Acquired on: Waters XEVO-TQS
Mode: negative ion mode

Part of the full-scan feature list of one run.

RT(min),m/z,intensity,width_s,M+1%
9.01,297.235,1.8e6,18,-
9.01,261.185,1.8e6,18,-
9.01,100.832,1.7e6,27,-
9.04,225.197,9.5e6,39,-
9.04,225.261,9.3e6,55,-
9.04,225.005,9.0e6,53,-
9.04,224.941,8.3e6,39,-
9.04,224.877,8.1e6,41,-
9.04,224.813,7.8e6,41,-
9.04,225.453,6.8e6,39,-
9.04,224.749,6.1e6,47,-
9.04,285.069,4.2e6,39,-
9.04,287.310,3.7e6,43,-
9.04,284.877,3.0e6,51,-
9.04,286.734,3.0e6,120,-
9.04,402.885,2.6e6,20,-
9.04,402.949,2.5e6,24,-
9.04,298.964,2.4e6,57,-
9.04,270.726,2.3e6,27,-
9.04,170.765,2.2e6,16,-
9.04,233.073,2.0e6,27,-
9.04,326.690,1.9e6,18,-
9.04,286.478,1.9e6,43,-
9.04,356.720,1.7e6,14,-
9.04,269.509,1.7e6,37,-
9.04,304.919,1.7e6,12,-
9.04,322.976,1.6e6,14,-
9.07,262.593,1.2e7,69,-
9.07,225.069,9.6e6,29,-
9.07,225.389,8.3e6,31,-
9.07,239.157,5.7e6,53,-
9.07,239.285,4.5e6,51,-
9.07,100.960,3.6e6,16,-
9.07,239.349,3.4e6,51,-
9.07,225.581,3.3e6,27,-
9.07,234.226,3.3e6,27,-
9.07,284.749,3.1e6,55,-
9.07,285.261,3.0e6,67,-
9.07,271.046,2.4e6,84,-
9.07,263.554,2.3e6,43,-
9.07,322.848,2.3e6,24,-
9.07,285.517,2.2e6,20,-
9.07,100.640,2.2e6,14,-
9.07,252.732,1.8e6,20,-
9.07,255.678,1.7e6,20,-
9.11,238.964,7.7e6,51,-
9.11,224.684,6.0e6,53,-
9.11,286.798,3.7e6,39,-
9.11,218.473,3.3e6,27,-
9.11,269.381,3.3e6,37,-
9.11,281.291,2.8e6,55,-
9.11,281.227,2.6e6,84,-
9.11,284.685,2.5e6,124,-
9.11,220.010,2.4e6,43,-
9.11,101.088,2.1e6,45,-
9.11,585.294,2.1e6,18,-
9.11,313.179,2.1e6,29,-
9.11,327.266,2.1e6,8,-
9.11,227.310,2.0e6,47,-
9.11,192.922,2.0e6,24,-
9.14,239.221,5.5e6,27,-
9.14,228.206,3.1e6,35,-
9.14,157.125,2.7e6,71,-
9.14,220.394,2.7e6,12,-
9.14,246.969,2.6e6,37,-
9.14,226.990,2.4e6,63,-
9.14,186.646,2.3e6,37,-
9.14,231.088,2.2e6,27,-
9.14,327.202,2.2e6,12,-
9.14,312.667,2.1e6,20,-
9.14,322.656,2.1e6,24,-
9.14,157.317,1.9e6,35,-
9.14,235.250,1.9e6,24,-
9.14,296.915,1.8e6,45,-
9.14,220.138,1.8e6,20,-
9.14,296.979,1.6e6,39,-
9.18,262.785,1.4e7,88,-
9.18,263.298,1.1e7,75,-
9.18,219.369,9.3e6,22,-
9.18,219.177,9.2e6,59,-
9.18,268.805,5.0e6,53,-
9.18,218.601,4.6e6,24,-
9.18,219.562,3.2e6,88,-
9.18,300.885,2.5e6,37,-
9.18,297.171,2.4e6,39,-
9.18,301.269,2.4e6,61,-
9.18,249.018,2.3e6,51,-
9.18,219.882,2.2e6,18,-
9.18,294.994,1.7e6,12,-
9.21,262.977,1.7e7,67,-
9.21,263.170,1.5e7,69,-
9.21,219.113,1.2e7,43,-
9.21,239.093,5.5e6,51,-
9.21,268.741,5.5e6,49,-
9.21,269.061,5.1e6,71,-
9.21,238.580,4.9e6,39,-
9.21,243.191,4.9e6,39,-
9.21,289.039,3.9e6,53,-
9.21,234.354,3.1e6,27,-
9.21,283.532,2.7e6,49,-
9.21,226.798,2.2e6,37,-
9.21,289.359,2.0e6,24,-
9.21,300.693,2.0e6,47,-
9.21,337.127,1.9e6,20,-
9.21,313.243,1.9e6,20,-
9.21,301.461,1.8e6,14,-
9.21,236.915,1.7e6,31,-
9.24,262.721,1.3e7,98,-
9.24,262.657,1.1e7,94,-
9.24,263.362,8.5e6,82,-
9.24,287.246,3.4e6,35,-
9.24,283.020,3.2e6,63,-
9.24,306.776,2.8e6,84,-
9.24,233.778,2.7e6,55,-
9.24,268.484,2.7e6,49,-
9.24,300.949,2.6e6,39,-
9.24,227.182,2.4e6,61,-
9.24,227.246,2.4e6,67,-
9.24,283.596,2.3e6,33,-
9.24,300.757,2.3e6,37,-
9.24,312.795,2.2e6,31,-
9.24,238.452,2.2e6,63,-
9.24,336.999,2.2e6,14,-
9.24,233.201,2.0e6,16,-
9.24,384.957,1.9e6,16,-
9.24,157.381,1.7e6,18,-
9.24,282.700,1.6e6,39,-
9.28,262.849,1.4e7,71,-
9.28,238.900,7.1e6,33,-
9.28,238.836,6.3e6,22,-
9.28,238.708,5.6e6,39,-
9.28,263.426,5.4e6,69,-
9.28,238.772,4.8e6,55,-
9.28,255.293,4.6e6,92,-
9.28,286.926,3.5e6,104,-
9.28,301.205,3.1e6,57,-
9.28,300.821,2.8e6,39,-
9.28,301.141,2.5e6,61,-
9.28,298.900,2.4e6,49,-
9.28,312.731,2.3e6,29,-
9.28,306.840,2.1e6,75,-
9.28,234.162,2.0e6,39,-
9.28,247.289,1.8e6,18,-
9.28,298.644,1.8e6,14,-
9.28,171.085,1.6e6,14,-
9.31,288.911,4.1e6,61,-
9.31,295.186,2.9e6,20,-
9.31,298.772,2.8e6,55,-
9.31,306.904,2.8e6,63,-
9.31,322.912,2.4e6,33,-
9.31,305.239,2.1e6,37,-
9.31,248.698,1.7e6,12,-
9.31,270.918,1.7e6,24,-
9.31,227.950,1.6e6,16,-
9.31,249.274,1.6e6,16,-
9.31,232.945,1.6e6,41,-
9.35,263.042,1.4e7,92,-
9.35,262.465,6.1e6,82,-
9.35,269.189,5.2e6,75,-
9.35,268.676,3.7e6,77,-
9.35,262.401,3.2e6,45,-
9.35,288.975,3.1e6,49,-
9.35,323.168,3.0e6,59,-
9.35,228.142,2.6e6,43,-
9.35,233.970,2.5e6,69,-
9.35,323.104,2.0e6,24,-
9.35,263.618,2.0e6,20,-
9.35,341.353,1.7e6,33,-
9.38,288.655,3.3e6,57,-
9.38,242.678,3.0e6,45,-
9.38,226.862,2.3e6,61,-
9.38,294.802,1.9e6,27,-
9.38,296.851,1.9e6,20,-
9.38,157.253,1.7e6,53,-
9.38,585.102,1.7e6,14,-
9.41,255.165,5.8e6,77,-
9.41,280.907,3.0e6,16,-
9.41,287.374,2.7e6,94,-
9.41,294.738,1.9e6,18,-
9.41,264.130,1.7e6,31,-
9.41,193.178,1.6e6,20,-
9.41,172.814,1.6e6,16,-
9.41,171.021,1.6e6,20,-
9.41,100.512,1.6e6,16,-
9.45,263.234,1.3e7,73,-
9.45,187.031,2.5e6,8,-
9.45,192.730,1.7e6,18,-
9.45,296.915,1.7e6,20,-
9.45,186.903,1.6e6,31,-
9.45,253.180,1.6e6,33,-
9.48,585.294,1.8e6,22,-
9.48,235.314,1.7e6,14,-
9.48,299.412,1.7e6,24,-
9.48,264.002,1.7e6,16,-
9.48,227.374,1.7e6,24,-
9.48,182.548,1.6e6,18,-
9.48,62.021,1.6e6,8,-
9.52,297.107,3.2e6,61,-
9.52,192.794,3.1e6,20,-
9.52,298.836,2.6e6,37,-
9.52,312.987,2.4e6,39,-
9.52,322.976,2.2e6,31,-
9.52,186.711,2.1e6,22,-
9.52,341.225,1.9e6,31,-
9.52,182.996,1.7e6,16,-
9.55,299.220,2.8e6,45,-
9.55,169.420,2.3e6,18,-
9.55,306.968,2.2e6,35,-
9.55,301.333,2.2e6,45,-
9.55,307.160,2.1e6,20,-
9.55,297.235,1.7e6,39,-
9.55,227.438,1.6e6,14,-
9.62,228.078,2.4e6,35,-
9.62,323.232,2.3e6,31,-
9.62,220.074,2.2e6,41,-
9.62,249.210,2.1e6,14,-
9.65,247.225,2.0e6,16,-
9.65,200.799,1.7e6,18,-
9.69,200.991,1.7e6,12,-
9.69,294.802,1.6e6,10,-
